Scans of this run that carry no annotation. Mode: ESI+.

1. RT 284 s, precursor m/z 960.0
> 60 %:
960.0
5–25 %:
958.0
≤ 5 %:
181.4, 333.2, 589.2, 634.3, 645.2, 684.8, 698.5, 708.8, 741.8, 749.6, 770.2, 785.0, 785.4, 831.6, 838.6, 842.2, 864.0, 885.3, 909.7, 941.0

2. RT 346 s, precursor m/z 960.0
> 60 %:
960.0
≤ 5 %:
226.9, 360.2, 571.8, 634.3, 670.9, 690.3, 708.3, 760.0, 822.7, 841.5, 861.2, 878.9, 883.2, 885.3, 892.3, 902.4, 909.8, 914.0, 939.9, 957.6, 960.3

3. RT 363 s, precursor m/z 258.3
> 60 %:
258.3
25–60 %:
256.3
5–25 %:
55.5, 109.1, 156.9, 174.0, 178.9, 180.0, 181.0, 184.0, 208.0, 208.1, 217.0, 218.7, 223.1, 236.7, 240.3, 241.1, 243.1, 256.2, 256.3, 258.2

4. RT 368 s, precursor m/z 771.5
> 60 %:
771.5
5–25 %:
108.0, 164.1, 175.1, 197.1, 226.9, 232.0, 337.1, 388.3, 413.2, 485.1, 499.9, 555.6, 589.3, 600.8, 601.8, 620.8, 623.8, 629.7, 655.9, 706.7, 755.3

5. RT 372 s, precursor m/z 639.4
> 60 %:
639.4
5–25 %:
135.1, 553.2, 553.3, 578.3, 637.0
≤ 5 %:
127.0, 156.1, 215.1, 226.9, 229.1, 315.2, 353.1, 356.9, 359.2, 426.9, 545.8, 546.7, 546.9, 549.8, 639.2, 639.6

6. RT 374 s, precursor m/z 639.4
> 60 %:
639.4
≤ 5 %:
159.0, 171.1, 220.9, 226.9, 341.4, 350.8, 351.0, 371.9, 410.9, 511.0, 514.5, 519.9, 546.5, 569.2, 584.8, 592.1, 619.2, 639.1, 639.3, 639.6, 639.6

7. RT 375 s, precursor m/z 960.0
> 60 %:
960.0
5–25 %:
256.1, 418.9, 465.2, 619.8, 868.7, 895.8, 898.8, 926.3
≤ 5 %:
104.3, 288.9, 319.2, 362.9, 430.9, 481.2, 486.9, 581.4, 628.2, 733.8, 877.7, 885.2, 903.8

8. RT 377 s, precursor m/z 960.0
> 60 %:
960.0
5–25 %:
227.0, 602.6, 912.3
≤ 5 %:
159.0, 201.4, 270.0, 409.0, 686.8, 746.8, 754.6, 793.3, 830.8, 831.3, 851.3, 855.2, 867.7, 872.9, 889.7, 890.8, 915.0, 958.0

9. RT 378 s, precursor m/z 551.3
> 60 %:
551.4
5–25 %:
227.0, 527.0
≤ 5 %:
134.0, 184.1, 214.0, 227.0, 286.9, 287.1, 288.9, 403.9, 443.8, 466.3, 487.8, 502.3, 506.5, 509.0, 510.0, 518.0, 528.0, 529.4, 529.5

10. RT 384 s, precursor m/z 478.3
> 60 %:
478.3
5–25 %:
164.9, 187.0, 191.0, 214.1, 221.0, 251.9, 278.9, 286.3, 298.9, 329.2, 399.1, 406.3, 415.2, 434.3, 448.3, 449.3, 450.3, 454.6, 455.0, 464.5, 474.9

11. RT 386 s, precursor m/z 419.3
> 60 %:
419.3
25–60 %:
419.2
5–25 %:
91.0, 149.0, 417.3
≤ 5 %:
68.6, 170.0, 178.0, 229.0, 229.0, 260.4, 282.9, 300.9, 305.0, 309.2, 310.9, 320.4, 334.2, 353.2, 357.9, 416.7, 416.8

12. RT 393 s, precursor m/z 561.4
> 60 %:
561.4
25–60 %:
288.9
5–25 %:
227.0, 229.0, 255.2, 259.2, 289.9, 355.0, 356.9, 387.8, 491.5, 492.9, 496.8, 499.1, 507.5, 509.8, 519.0, 525.8, 528.5, 529.0, 538.1, 561.3

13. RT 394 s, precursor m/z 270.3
> 60 %:
270.3
5–25 %:
232.0
≤ 5 %:
67.4, 67.9, 86.3, 112.0, 117.9, 119.2, 129.0, 141.1, 151.1, 157.0, 159.0, 212.3, 213.9, 222.1, 224.9, 227.6, 228.9, 251.2, 261.1, 267.4

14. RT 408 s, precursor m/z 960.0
> 60 %:
960.0
≤ 5 %:
269.0, 297.0, 418.9, 419.0, 439.2, 831.2, 831.8, 836.1, 858.4, 872.8, 879.8, 884.5, 885.2, 893.7, 896.8, 910.9, 911.9, 916.2, 930.9, 958.0, 959.9

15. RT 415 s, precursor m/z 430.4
> 60 %:
430.4
25–60 %:
311.3
5–25 %:
61.8, 159.0, 189.1, 227.0, 244.3, 255.8, 266.9, 271.0, 277.2, 312.3, 327.0, 357.3, 362.9, 373.5, 374.2, 386.2, 386.9, 428.4, 428.4, 430.2

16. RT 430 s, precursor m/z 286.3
> 60 %:
286.3
5–25 %:
97.2, 144.1, 197.0, 220.9, 275.1, 283.2, 284.3, 286.4
≤ 5 %:
117.2, 121.0, 132.8, 141.8, 196.6, 212.7, 233.2, 245.0, 248.9, 250.1, 256.3, 265.9, 284.3

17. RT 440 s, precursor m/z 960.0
> 60 %:
960.0
5–25 %:
227.0, 430.9
≤ 5 %:
134.0, 159.0, 247.1, 288.9, 358.9, 418.9, 447.1, 486.9, 546.9, 838.7, 844.2, 854.8, 871.8, 912.7, 918.3, 918.7, 935.6, 937.7, 957.8

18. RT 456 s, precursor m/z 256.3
> 60 %:
256.3
5–25 %:
70.1, 214.9, 215.0
≤ 5 %:
102.3, 134.1, 139.1, 149.1, 195.1, 199.1, 201.1, 203.0, 208.2, 221.6, 224.1, 225.4, 238.2, 240.1, 244.6, 253.0, 256.2, 256.3

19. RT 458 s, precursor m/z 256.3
> 60 %:
256.3
5–25 %:
111.1, 123.1, 179.0, 203.9, 222.6, 227.0, 253.1
≤ 5 %:
54.2, 55.7, 62.1, 65.4, 130.1, 149.1, 161.1, 195.9, 207.0, 210.6, 218.5, 222.4, 246.4, 252.7

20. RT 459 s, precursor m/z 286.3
> 60 %:
286.3
5–25 %:
99.0, 189.5, 220.9, 244.9, 251.8, 270.1, 284.3, 284.3, 286.3
≤ 5 %:
57.5, 109.6, 133.0, 175.1, 189.5, 216.9, 230.2, 252.9, 270.6, 275.1, 281.5, 286.0

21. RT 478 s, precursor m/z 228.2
> 60 %:
228.2
5–25 %:
50.8, 97.1, 99.0, 116.9, 121.1, 129.0, 159.0, 163.9, 164.0, 174.6, 185.1, 187.0, 187.0, 193.8, 195.1, 196.1, 204.1, 221.0, 221.2, 228.1, 228.3

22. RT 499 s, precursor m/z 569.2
> 60 %:
569.2
5–25 %:
159.0, 201.1, 207.0, 226.9, 293.9, 298.9, 304.9, 311.3, 313.3, 354.5, 362.9, 380.5, 395.2, 466.3, 479.2, 528.0, 528.3, 532.3, 545.5, 550.7, 553.5

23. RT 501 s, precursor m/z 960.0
> 60 %:
960.0
5–25 %:
159.0, 172.0, 227.0, 278.2, 362.9, 548.8, 797.8, 806.8, 869.3, 878.1, 885.8, 891.8, 906.3
≤ 5 %:
225.1, 228.0, 229.0, 418.9, 489.0, 525.8, 659.8, 879.3

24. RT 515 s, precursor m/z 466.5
> 60 %:
466.5
25–60 %:
466.3
5–25 %:
172.0, 194.9, 199.1, 242.3, 330.9, 347.0, 362.9, 401.8, 403.0, 424.8, 429.7, 430.3, 432.5, 443.2, 449.4, 463.2, 463.3, 464.9, 466.6, 466.8

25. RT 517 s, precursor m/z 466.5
> 60 %:
466.5
25–60 %:
466.3
5–25 %:
238.1, 421.3, 441.3, 463.3, 466.8
≤ 5 %:
81.9, 163.7, 188.1, 201.0, 243.3, 262.9, 314.9, 342.9, 365.1, 401.2, 402.8, 423.3, 444.1, 461.2, 465.0

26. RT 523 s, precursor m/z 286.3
> 60 %:
286.3
5–25 %:
127.1, 147.0, 203.9, 220.9, 229.0, 257.3, 283.4, 284.3
≤ 5 %:
97.1, 121.1, 149.3, 161.1, 221.0, 227.6, 244.0, 254.9, 262.1, 276.6, 284.3, 286.1, 286.3

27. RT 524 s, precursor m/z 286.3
> 60 %:
286.3
5–25 %:
58.4, 103.7, 139.1, 215.2, 233.1, 284.3
≤ 5 %:
64.1, 67.9, 81.8, 109.7, 133.0, 146.1, 161.8, 200.8, 220.9, 231.1, 237.2, 243.9, 247.2, 255.8, 286.2

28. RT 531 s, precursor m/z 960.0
> 60 %:
960.0
5–25 %:
159.0, 227.0, 262.9, 280.9, 425.0, 430.7, 431.3, 495.2, 523.0, 553.3, 624.8, 660.8, 819.8, 876.3, 885.9, 893.5, 906.8, 907.7, 923.3, 956.5, 960.1

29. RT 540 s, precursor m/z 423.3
> 60 %:
423.3
25–60 %:
288.9
5–25 %:
84.8, 203.9, 205.7, 218.9, 220.9, 227.0, 266.0, 289.9, 303.3, 307.8, 335.8, 345.1, 353.9, 357.1, 358.2, 371.0, 393.3, 396.0, 397.8, 419.3

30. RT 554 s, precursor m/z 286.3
> 60 %:
286.3
5–25 %:
75.6, 93.4, 120.0, 140.1, 146.1, 159.3, 211.3, 220.9, 233.9, 259.2, 284.3, 284.3
≤ 5 %:
218.1, 221.0, 247.2, 271.1, 286.2, 286.2

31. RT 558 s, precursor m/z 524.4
> 60 %:
522.6, 524.4
5–25 %:
177.7, 184.9, 235.1, 252.9, 252.9, 352.9, 356.9, 388.8, 433.9, 456.8, 485.4, 489.3, 489.5, 489.8, 491.3, 506.0, 508.0, 524.0, 524.5, 524.6

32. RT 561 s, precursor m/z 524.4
> 60 %:
524.4
25–60 %:
522.6
5–25 %:
115.1, 184.9, 215.2, 252.9, 258.6, 270.3, 284.0, 287.6, 289.1, 313.2, 388.8, 389.0, 425.9, 456.9, 458.8, 496.2, 505.3, 516.3, 519.2, 524.6

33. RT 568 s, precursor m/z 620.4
> 60 %:
620.4
5–25 %:
177.1, 200.9, 216.9, 217.1, 276.2, 279.7, 301.9, 306.8, 307.2, 395.2, 521.8, 584.4, 604.6, 610.4, 617.4, 617.9, 618.4, 618.5, 618.5, 620.6, 620.7

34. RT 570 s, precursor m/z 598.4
> 60 %:
598.4
5–25 %:
144.1, 146.1, 159.0, 210.1, 223.2, 226.9, 243.2, 263.2, 266.1, 276.9, 357.9, 362.9, 430.9, 441.3, 460.2, 468.9, 563.4, 588.9, 596.4, 596.6, 596.9

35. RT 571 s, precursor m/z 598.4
> 60 %:
598.4
5–25 %:
117.1, 144.1, 159.0, 199.1, 227.0, 268.1, 308.2, 356.8, 362.9, 430.9, 474.9, 539.1, 562.3, 587.4, 595.4, 595.9
≤ 5 %:
157.1, 332.2, 385.2, 431.9, 461.8

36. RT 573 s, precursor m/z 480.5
> 60 %:
480.5
5–25 %:
139.1, 225.2, 226.9, 231.1, 239.1, 241.9, 262.9, 271.3, 340.9, 341.5, 368.9, 371.2, 373.1, 445.2, 445.3, 451.4, 468.2, 472.1, 477.2, 480.3, 480.8

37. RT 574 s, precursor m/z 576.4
> 60 %:
576.4
5–25 %:
226.9, 573.4, 574.4
≤ 5 %:
155.1, 206.6, 217.6, 237.2, 265.3, 276.2, 277.2, 424.8, 438.2, 444.9, 463.8, 525.3, 565.9, 568.4, 572.6, 573.9, 576.5, 576.5

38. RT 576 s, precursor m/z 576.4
> 60 %:
576.4
5–25 %:
159.0, 227.0, 439.1, 507.1, 573.4, 573.4, 573.9, 574.4
≤ 5 %:
163.2, 220.9, 236.1, 250.1, 288.9, 308.9, 320.1, 362.9, 424.8, 530.0, 533.1, 573.6, 576.1

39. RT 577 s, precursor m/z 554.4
> 60 %:
554.4
5–25 %:
139.1, 159.0, 164.9, 214.7, 262.6, 311.3, 314.2, 327.2, 428.8, 524.4, 538.5, 551.6, 551.9, 552.0, 552.4, 552.5, 552.6, 554.1
≤ 5 %:
227.0

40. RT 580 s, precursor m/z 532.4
> 60 %:
532.4
5–25 %:
166.1, 227.0, 362.9, 521.4, 529.4
≤ 5 %:
97.1, 117.1, 133.1, 253.3, 254.2, 276.2, 336.8, 336.9, 395.7, 396.2, 398.9, 521.8, 521.9, 529.4, 529.5, 532.4

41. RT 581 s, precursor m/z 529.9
> 60 %:
123.1, 159.0, 233.2, 254.1, 521.4, 529.9
25–60 %:
160.0, 200.2, 284.9, 320.9, 323.1, 329.2, 341.2, 362.9, 448.1, 465.2, 488.2, 507.3, 527.4

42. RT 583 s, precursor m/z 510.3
> 60 %:
510.3
5–25 %:
306.9, 397.2, 508.6, 510.0, 510.6
≤ 5 %:
159.0, 188.1, 210.1, 232.1, 276.7, 305.0, 373.2, 373.7, 468.4, 485.1, 487.2, 507.8, 507.9, 508.3, 508.4, 510.2

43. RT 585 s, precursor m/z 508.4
> 60 %:
508.6
25–60 %:
68.8, 232.1, 238.9, 242.3, 243.0, 275.2, 281.1, 306.9, 329.2, 345.1, 346.8, 351.2, 371.2, 374.2, 420.8, 481.3, 483.9, 499.4, 499.9, 500.9, 505.8

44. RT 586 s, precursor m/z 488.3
> 60 %:
488.3
5–25 %:
159.0, 210.6, 220.9, 239.5, 288.9, 317.8, 320.8, 329.2, 329.2, 351.2, 406.2, 440.2, 447.0, 451.1, 468.5, 478.3, 481.2, 483.0, 485.8, 486.3, 486.3

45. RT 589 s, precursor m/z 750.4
> 60 %:
709.4, 711.4
25–60 %:
226.9, 710.4, 712.4
5–25 %:
173.2, 242.9, 298.9, 362.9, 390.3, 566.9, 575.5, 576.5, 577.5, 609.3, 693.3, 710.2, 710.8, 713.4, 747.6, 748.5, 750.5

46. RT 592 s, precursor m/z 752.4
> 60 %:
709.4
25–60 %:
710.4, 711.4, 712.4
5–25 %:
109.1, 111.1, 226.9, 377.1, 384.8, 403.3, 414.9, 420.9, 430.9, 447.9, 466.5, 500.5, 508.7, 577.6, 691.5, 693.3, 749.5, 750.5

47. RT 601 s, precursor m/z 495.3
> 60 %:
495.3
5–25 %:
227.0, 495.6
≤ 5 %:
159.0, 173.2, 184.9, 203.2, 221.0, 253.9, 288.9, 294.9, 325.2, 330.8, 336.8, 356.9, 357.1, 362.9, 399.3, 405.4, 492.5, 493.5, 495.4

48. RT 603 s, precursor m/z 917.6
> 60 %:
227.0, 622.3, 639.3, 917.6
25–60 %:
159.0, 242.9, 552.3, 620.3, 621.3, 623.3, 638.3, 640.3
5–25 %:
87.2, 184.1, 430.9, 506.1, 565.9, 607.3, 619.2, 678.0, 790.0, 900.6

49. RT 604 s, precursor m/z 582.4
> 60 %:
582.4
5–25 %:
227.0
≤ 5 %:
227.9, 243.2, 255.0, 272.2, 306.6, 306.9, 307.9, 311.9, 330.2, 378.8, 379.8, 430.9, 444.9, 451.4, 496.3, 526.9, 536.4, 549.3, 554.4, 579.7

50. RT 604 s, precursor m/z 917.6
> 60 %:
917.6
25–60 %:
159.0, 226.9, 551.3, 552.3, 621.3, 622.3, 639.3, 678.0
5–25 %:
230.9, 362.9, 495.3, 542.9, 561.3, 566.0, 578.2, 579.3, 589.2, 624.3, 634.9, 790.0, 899.6

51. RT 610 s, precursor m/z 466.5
> 60 %:
466.5
5–25 %:
466.3, 466.8
≤ 5 %:
166.1, 167.5, 171.0, 184.9, 214.2, 332.8, 334.8, 425.2, 426.1, 430.9, 439.7, 444.2, 450.5, 453.5, 463.3, 463.8, 464.8, 466.2, 466.5

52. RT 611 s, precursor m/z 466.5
> 60 %:
466.5
5–25 %:
227.0, 264.9, 466.3, 466.8
≤ 5 %:
155.1, 189.1, 207.7, 265.2, 266.0, 288.9, 298.7, 329.2, 422.2, 422.6, 429.2, 442.8, 460.2, 463.8, 464.8, 466.4, 466.4

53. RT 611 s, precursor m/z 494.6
> 60 %:
494.6
5–25 %:
133.8, 225.0, 226.9, 256.3, 288.9, 290.9, 357.1, 362.9, 403.0, 419.3, 451.2, 451.3, 454.8, 478.5, 490.2, 492.3, 492.6, 494.2
≤ 5 %:
430.9

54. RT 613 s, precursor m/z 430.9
> 60 %:
227.0
25–60 %:
159.0
5–25 %:
161.1, 228.0, 292.9, 320.9, 362.9, 374.2, 388.9, 428.2
≤ 5 %:
149.1, 165.0, 184.9, 241.1, 269.2, 294.9, 295.2, 332.1, 428.4, 429.3, 429.4, 431.3

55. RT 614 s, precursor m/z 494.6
> 60 %:
494.6
25–60 %:
227.0
5–25 %:
159.0, 159.0, 242.3, 251.8, 281.9, 288.9, 294.9, 357.2, 360.3, 383.3, 426.8, 428.2, 430.9, 448.1, 459.8, 491.3, 491.4, 492.5, 492.6, 494.3

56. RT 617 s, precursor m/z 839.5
> 60 %:
839.5
25–60 %:
227.0
5–25 %:
108.0, 159.0, 237.1, 362.9, 430.9, 498.9, 566.9, 583.2, 634.9, 702.9, 770.9, 837.6
≤ 5 %:
118.4, 216.9, 226.8, 235.1, 288.9, 431.9, 703.9, 808.3

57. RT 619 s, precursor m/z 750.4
> 60 %:
709.4, 710.4
25–60 %:
711.4
5–25 %:
159.0, 227.0, 235.1, 271.0, 430.9, 446.9, 569.3, 617.4, 662.6, 693.4, 712.4, 737.9, 750.4, 750.6
≤ 5 %:
195.0, 361.2, 375.8, 654.3, 747.5

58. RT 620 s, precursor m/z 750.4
> 60 %:
709.4
25–60 %:
710.4, 711.4, 712.4
5–25 %:
140.0, 181.0, 183.1, 227.0, 362.9, 404.2, 520.0, 580.5, 612.4, 634.9, 653.3, 693.3, 695.3, 706.4, 709.3, 710.5, 713.4, 746.8

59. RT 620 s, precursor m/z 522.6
> 60 %:
522.6
5–25 %:
159.0, 173.2, 184.9, 216.9, 221.3, 227.2, 231.1, 269.3, 281.1, 320.9, 322.9, 388.8, 416.0, 456.8, 457.0, 479.9, 491.3, 519.3, 519.4, 520.6, 522.3

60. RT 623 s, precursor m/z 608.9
> 60 %:
201.0, 606.4, 608.9
25–60 %:
115.1, 117.1, 139.7, 185.1, 200.0, 227.0, 242.9, 284.9, 314.2, 362.9, 446.3, 540.9, 573.9, 576.9, 577.4, 590.0, 591.7, 606.4, 607.3

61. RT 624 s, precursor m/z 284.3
> 60 %:
284.3
5–25 %:
89.9, 108.4, 243.9
≤ 5 %:
90.8, 94.3, 142.1, 171.3, 181.2, 191.2, 195.2, 196.1, 198.2, 202.0, 217.0, 221.0, 242.0, 266.3, 268.3, 269.3, 281.7, 282.3

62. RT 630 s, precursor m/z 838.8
> 60 %:
226.9, 362.9, 430.9
25–60 %:
566.9, 567.9, 583.3, 702.9, 703.9, 838.8
5–25 %:
88.6, 159.0, 225.1, 228.0, 294.9, 363.9, 498.9, 535.5, 581.2, 668.6, 704.9, 770.8, 836.5

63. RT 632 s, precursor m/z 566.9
> 60 %:
227.0, 362.9
25–60 %:
159.0, 430.9
5–25 %:
209.2, 228.0, 231.1, 294.9, 295.0, 301.2, 363.9, 420.9, 431.9, 458.4, 494.6, 498.9, 503.8, 563.9, 564.4, 564.6, 565.1, 566.6

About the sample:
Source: Cyanobacteria
Instrument: maXis
Preparation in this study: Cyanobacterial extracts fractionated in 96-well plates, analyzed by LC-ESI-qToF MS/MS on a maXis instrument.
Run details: method: LC-ESI-qToF MS/MS, maXis
Title: Cyanobacteria
Accession: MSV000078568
